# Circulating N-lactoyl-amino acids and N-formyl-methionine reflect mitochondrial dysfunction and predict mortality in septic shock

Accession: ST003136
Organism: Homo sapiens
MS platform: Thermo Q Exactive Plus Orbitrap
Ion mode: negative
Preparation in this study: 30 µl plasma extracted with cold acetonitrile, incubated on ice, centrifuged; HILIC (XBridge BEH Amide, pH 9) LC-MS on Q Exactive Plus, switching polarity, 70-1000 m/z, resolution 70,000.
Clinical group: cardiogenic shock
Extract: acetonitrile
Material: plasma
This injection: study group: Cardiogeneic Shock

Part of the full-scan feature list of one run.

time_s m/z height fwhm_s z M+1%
87 144.045 1.0e6 5 - -
87 269.249 9.8e5 6 - -
87 221.155 9.0e5 7 1 17
87 575.468 3.6e5 9 1 34
87 573.453 3.1e5 9 - -
87 331.264 2.8e5 3 - -
87 415.216 2.4e5 3 - -
87 209.155 2.2e5 3 - -
87 577.485 2.0e5 8 - -
87 529.426 1.7e5 3 - -
87 337.237 1.5e5 6 - -
87 179.038 1.4e5 7 - -
87 413.200 1.4e5 3 - -
87 122.033 1.3e5 5 - -
87 309.207 1.2e5 10 - -
87 155.062 1.1e5 6 - -
87 449.364 8.9e4 6 - -
87 193.091 8.2e4 6 - -
88 267.197 1.0e6 7 1 14
88 153.023 8.2e5 7 - -
88 185.155 7.8e5 5 - -
88 225.060 5.2e5 5 - -
88 225.070 4.8e5 7 - -
88 187.007 3.8e5 9 - -
88 892.607 3.6e5 5 1 53
88 79.957 3.6e5 8 - -
88 257.115 3.3e5 5 - -
88 283.155 3.1e5 6 - -
88 247.028 3.1e5 7 - -
88 291.125 2.4e5 5 - -
88 890.591 2.1e5 5 - -
88 178.087 1.9e5 5 - -
88 419.208 1.7e5 5 - -
88 291.197 1.7e5 7 - -
88 246.992 1.4e5 5 - -
88 338.270 1.2e5 6 - -
90 868.607 9.9e5 8 1 61
90 311.223 9.8e5 8 - -
90 73.030 9.5e5 107 - -
90 206.997 5.0e5 7 - -
90 142.051 4.2e5 6 - -
90 231.012 3.6e5 9 - -
90 852.614 3.5e5 6 1 65
90 149.134 3.2e5 6 - -
90 824.581 2.8e5 5 1 73
90 188.002 2.1e5 7 - -
90 163.983 1.9e5 6 - -
90 173.987 1.8e5 6 - -
90 136.040 1.5e5 29 - -
90 258.044 1.3e5 6 - -
90 518.860 1.3e5 10 - -
90 245.013 1.1e5 14 - -
90 111.009 9.0e4 5 - -
91 866.591 9.8e5 6 1 45
91 164.035 6.3e5 8 - -
91 200.039 5.2e5 7 - -
91 126.908 5.2e5 6 - -
91 369.115 5.0e5 7 1 19
91 243.197 4.3e5 12 - -
91 823.561 2.9e5 7 - -
91 838.560 2.5e5 6 - -
91 245.093 2.3e5 6 - -
91 826.597 2.0e5 6 - -
91 331.192 1.9e5 7 - -
91 482.295 1.8e5 5 - -
91 329.176 1.7e5 8 - -
91 851.596 1.7e5 5 - -
91 480.279 1.5e5 7 - -
91 404.208 1.3e5 5 - -
91 368.119 1.3e5 7 - -
91 383.176 1.2e5 6 - -
91 227.165 1.1e5 12 - -
91 93.401 1.1e5 6 - -
91 282.208 1.1e5 7 - -
91 197.130 9.2e4 7 - -
91 194.082 7.7e4 8 - -
92 137.024 1.0e6 7 1 10
92 473.364 5.6e5 9 1 36
92 236.105 5.5e5 7 - -
92 575.917 4.6e5 6 - -
92 772.529 4.0e5 6 - -
92 402.834 3.7e5 6 - -
92 447.349 2.7e5 7 - -
92 265.181 1.9e5 8 - -
92 309.171 1.7e5 8 - -
92 220.147 1.6e5 6 - -
92 162.020 1.4e5 6 - -
92 574.456 1.1e5 8 - -
92 255.133 9.9e4 6 - -
92 435.009 9.9e4 5 - -
92 191.108 9.8e4 13 - -
92 180.067 8.7e4 6 - -
92 140.035 7.2e4 5 - -
92 191.046 7.1e4 8 - -
93 593.479 8.5e5 7 1 37
93 746.513 7.6e5 6 1 42
93 595.495 6.8e5 7 1 41
93 591.391 6.7e5 6 - -
93 284.223 6.0e5 6 - -
93 149.048 5.7e5 6 - -
93 790.536 5.4e5 5 1 50
93 774.544 4.8e5 6 1 55
93 151.053 4.7e5 6 - -
93 519.406 4.2e5 7 1 35
93 517.390 4.1e5 7 1 35
93 155.071 4.0e5 8 - -
93 435.203 3.8e5 6 - -
93 443.317 3.8e5 6 - -
93 191.002 3.4e5 7 - -
93 225.113 3.2e5 7 - -
93 814.561 2.8e5 6 1 49
93 591.463 2.7e5 6 - -
93 135.056 2.7e5 10 - -
93 431.317 2.5e5 13 - -
93 827.595 2.5e5 8 1 38
93 102.064 2.4e5 29 - -
93 368.281 2.4e5 5 - -
93 218.997 2.2e5 12 - -
93 152.986 2.2e5 8 - -
93 173.072 2.1e5 9 - -
93 171.012 2.1e5 5 - -
93 521.422 2.0e5 9 - -
93 134.025 1.9e5 6 - -
93 560.906 1.6e5 7 - -
93 493.391 1.5e5 8 - -
93 421.333 1.4e5 5 - -
93 471.348 1.4e5 9 - -
93 166.051 1.4e5 10 - -
93 830.591 1.4e5 7 - -
93 567.463 1.4e5 5 - -
93 545.421 1.4e5 5 - -
93 385.170 1.3e5 10 - -
93 238.921 1.1e5 5 - -
93 802.562 1.1e5 6 - -
93 178.051 9.9e4 9 - -
93 165.019 9.8e4 7 - -
93 197.049 9.1e4 9 - -
93 147.118 6.9e4 6 - -
94 714.508 9.1e5 3 - -
94 429.301 8.7e5 5 1 29
94 216.034 6.6e5 7 - -
94 629.965 4.8e5 5 - -
94 239.104 4.5e5 5 - -
94 618.913 4.3e5 6 - -
94 180.103 3.7e5 6 - -
94 605.407 3.5e5 5 - -
94 491.375 3.3e5 7 1 32
94 489.359 3.2e5 9 1 33
94 419.317 3.0e5 6 - -
94 463.343 3.0e5 7 1 38
94 465.359 2.8e5 7 - -
94 391.286 2.4e5 6 - -
94 225.125 2.4e5 7 - -
94 539.433 2.2e5 6 - -
94 417.301 2.0e5 7 - -
94 445.191 2.0e5 9 - -
94 280.612 2.0e5 7 - -
94 269.628 1.9e5 5 - -
94 467.374 1.8e5 6 - -
94 437.327 1.7e5 8 - -
94 108.046 1.5e5 7 - -
94 90.845 1.4e5 7 - -
94 195.033 1.3e5 8 - -
94 295.808 8.4e4 62 - -
94 257.213 7.5e4 7 - -
94 487.343 7.1e4 8 - -
94 102.038 6.0e4 60 - -
95 313.239 6.9e5 7 1 25
95 227.998 6.1e5 10 - -
95 156.067 5.0e5 7 - -
95 155.108 4.2e5 7 - -
95 246.075 3.8e5 8 - -
95 232.059 3.0e5 7 - -
95 124.991 2.1e5 5 - -
95 203.997 1.9e5 7 - -
95 790.563 1.7e5 6 - -
95 461.328 1.7e5 8 - -
95 232.119 1.6e5 6 - -
95 442.191 1.5e5 5 - -
95 439.343 1.0e5 7 - -
95 533.385 8.6e4 7 - -
95 538.321 8.2e4 5 - -
97 507.273 1.1e6 5 1 28
97 199.098 9.7e5 6 1 9
97 537.416 7.2e5 7 1 35
97 221.082 5.6e5 5 - -
97 315.254 5.6e5 5 - -
97 368.073 5.4e5 5 - -
97 84.951 5.0e5 7 - -
97 253.145 4.7e5 5 - -
97 509.010 4.6e5 5 - -
97 163.040 4.0e5 3 - -
97 201.150 3.9e5 6 - -
97 483.273 3.6e5 3 - -
97 531.273 2.6e5 3 - -
97 327.218 2.3e5 6 - -
97 370.070 2.3e5 5 - -
97 531.299 2.1e5 5 - -
97 278.607 2.1e5 6 - -
97 128.035 1.9e5 9 - -
97 121.102 1.6e5 5 - -
97 535.400 1.5e5 8 - -
97 285.207 1.4e5 7 - -
97 435.312 1.2e5 6 - -
97 792.575 8.9e4 8 - -
97 283.192 8.9e4 5 - -
97 481.354 8.2e4 6 - -
98 885.550 1.0e6 5 1 55
98 759.566 7.2e5 6 1 48
98 574.886 7.0e5 5 - -
98 556.331 6.6e5 5 - -
98 211.134 5.6e5 5 - -
98 411.203 5.4e5 5 - -
98 496.274 5.3e5 5 1 29
98 264.043 5.1e5 5 - -
98 761.581 5.0e5 6 1 37
98 208.976 4.8e5 6 - -
98 183.103 4.6e5 6 - -
98 204.981 4.4e5 5 - -
98 329.234 4.2e5 7 1 18
98 224.971 4.2e5 8 - -
98 113.007 4.2e5 5 - -
98 150.039 3.8e5 5 - -
98 634.907 3.4e5 5 - -
98 202.051 3.0e5 4 - -
98 230.997 2.6e5 9 - -
98 152.027 2.6e5 5 - -
98 173.118 2.6e5 7 - -
98 278.041 2.5e5 5 - -
98 389.270 2.5e5 7 - -
98 861.550 2.3e5 5 - -
98 199.134 2.0e5 5 - -
98 249.008 1.9e5 9 - -
98 209.119 1.9e5 12 - -
98 281.619 1.8e5 5 - -
98 149.024 1.8e5 5 - -
98 413.182 1.7e5 4 - -
98 689.252 1.6e5 5 - -
98 224.906 1.6e5 6 - -
98 562.252 1.6e5 5 - -
98 733.550 1.6e5 5 - -
98 163.076 1.4e5 10 - -
98 764.970 1.4e5 5 - -
98 201.113 1.3e5 7 - -
98 673.257 1.3e5 7 - -
98 287.223 1.3e5 12 - -
98 577.375 1.2e5 6 - -
98 443.175 1.2e5 5 - -
98 787.598 1.1e5 5 - -
98 127.051 1.1e5 7 - -
98 325.202 1.1e5 5 - -
98 193.062 1.0e5 9 - -
98 169.062 9.9e4 6 - -
98 479.338 9.3e4 6 - -
98 445.296 8.1e4 6 - -
98 126.996 8.1e4 5 - -
98 181.087 7.7e4 7 - -
98 183.066 6.7e4 7 - -
98 261.161 6.6e4 12 - -
98 111.009 6.5e4 19 - -
98 437.219 5.9e4 6 - -
99 562.849 7.1e5 6 2 85
99 423.239 2.5e5 6 - -
99 85.030 2.0e5 25 - -
99 222.114 1.7e5 5 - -
99 138.056 1.6e5 12 - -
99 165.056 1.3e5 9 - -
99 305.151 1.0e5 15 - -
99 464.314 9.5e4 5 - -
99 869.675 5.8e4 19 - -
100 626.346 2.3e5 6 - -
100 143.046 1.5e5 12 - -
100 628.362 8.6e4 5 - -
100 224.804 5.2e4 17 - -
101 141.092 6.9e5 18 1 10
101 481.281 5.6e5 6 1 30
101 177.041 4.1e5 11 - -
101 565.363 3.8e5 6 1 26
101 129.051 3.2e5 15 - -
101 604.362 2.4e5 6 - -
101 113.036 2.4e5 15 - -
101 397.223 1.6e5 6 - -
101 210.085 1.5e5 16 - -
101 585.331 1.4e5 6 - -
101 455.029 1.3e5 5 - -
101 457.025 1.1e5 4 - -
101 585.352 1.1e5 5 - -
101 397.004 1.0e5 5 - -
101 436.953 1.0e5 5 - -
101 392.229 9.8e4 6 - -
101 460.219 7.8e4 5 - -
101 544.277 7.8e4 6 - -
101 650.404 6.7e4 5 - -
102 561.331 9.5e5 6 1 28
102 458.003 8.1e5 14 1 13
102 524.278 7.3e5 6 1 27
102 449.255 2.4e5 5 - -
102 583.337 2.3e5 6 - -
102 568.363 2.2e5 6 1 29
102 564.350 1.6e5 5 - -
102 526.295 1.5e5 4 - -
102 504.309 1.5e5 6 - -
102 436.284 1.4e5 5 - -
102 624.388 1.4e5 6 - -
102 506.323 1.3e5 5 - -
102 566.384 1.1e5 5 - -
102 566.348 1.0e5 5 - -
102 370.135 7.0e4 6 - -
102 528.310 6.5e4 5 - -
102 211.170 6.2e4 5 - -
102 564.331 6.2e4 5 - -
102 530.302 5.2e4 5 - -
104 255.631 1.0e6 6 2 31
104 500.279 9.2e5 6 1 24
104 328.162 8.0e5 7 2 41
104 480.310 7.2e5 6 1 23
104 557.320 6.6e5 6 1 25
104 247.003 3.4e5 12 - -
104 581.321 3.3e5 7 1 21
104 540.331 2.3e5 6 - -
104 167.066 7.8e4 40 - -
104 448.157 7.4e4 16 - -
104 502.294 6.8e4 9 - -
104 576.331 6.2e4 5 - -
105 478.294 6.7e5 6 1 30
105 552.331 4.8e5 7 1 27
105 540.366 9.3e4 5 - -
105 535.315 7.6e4 5 - -
105 327.154 5.9e4 5 - -
106 110.976 1.2e5 11 - -
106 161.914 8.8e4 11 - -
106 262.070 7.9e4 42 - -
106 847.582 5.9e4 9 - -
106 225.008 5.0e4 8 - -
107 452.279 2.7e5 7 1 27
107 129.008 2.2e5 13 - -
107 545.064 1.3e5 10 1 22
107 819.552 1.1e5 9 1 39
107 526.315 8.3e4 7 - -
107 821.567 6.9e4 11 1 42
107 162.940 4.8e4 6 - -
108 129.092 5.2e5 17 - -
108 191.056 1.5e5 12 - -
108 214.033 6.5e4 12 - -
110 263.023 7.1e5 13 1 9
110 759.566 2.7e5 8 - -
110 461.997 2.4e5 13 - -
110 211.059 1.9e5 15 - -
110 411.203 1.7e5 8 - -
110 180.055 1.2e5 8 - -
110 762.585 1.1e5 8 - -
110 461.004 8.6e4 14 - -
110 122.025 8.6e4 66 - -
110 525.070 7.2e4 7 - -
110 223.065 6.8e4 8 - -
110 527.067 6.5e4 5 - -
110 561.380 5.7e4 6 - -
111 562.850 4.3e5 7 1 21
111 394.056 3.9e5 12 1 15
111 117.030 2.4e5 11 - -
111 885.550 1.9e5 7 - -
111 169.018 1.1e5 13 - -
111 395.008 1.1e5 7 - -
111 149.061 9.6e4 18 - -
111 203.129 9.2e4 13 - -
111 222.114 8.6e4 13 - -
111 307.104 5.2e4 6 - -
111 112.052 5.0e4 50 - -
111 200.057 4.9e4 7 - -
112 432.844 1.2e5 13 - -
112 153.019 1.2e5 13 - -
112 186.077 1.1e5 13 - -
112 764.970 8.6e4 8 - -
112 463.307 5.4e4 16 - -
113 213.044 4.7e5 10 - -
113 268.998 4.1e5 12 1 8
113 113.097 4.0e5 17 1 8
113 130.066 3.6e5 14 1 8
113 331.061 2.2e5 11 1 12
113 432.981 1.8e5 11 - -
113 274.080 1.8e5 12 - -
113 133.992 1.5e5 11 - -
113 134.007 1.4e5 17 - -
113 133.051 1.1e5 11 - -
113 115.036 9.1e4 8 - -
113 78.986 7.4e4 11 - -
113 196.098 5.3e4 20 - -
114 168.981 4.9e5 12 - -
114 385.162 3.9e5 13 1 20
114 481.281 2.3e5 24 1 31
114 171.103 2.0e5 35 - -
114 430.984 1.6e5 10 - -
114 213.017 9.2e4 8 - -
114 434.978 8.3e4 10 - -
114 166.015 8.2e4 18 - -
114 115.080 8.1e4 17 - -
114 199.019 5.2e4 10 - -
114 171.056 5.1e4 26 - -
116 367.038 1.1e5 10 - -
116 397.223 8.8e4 24 - -
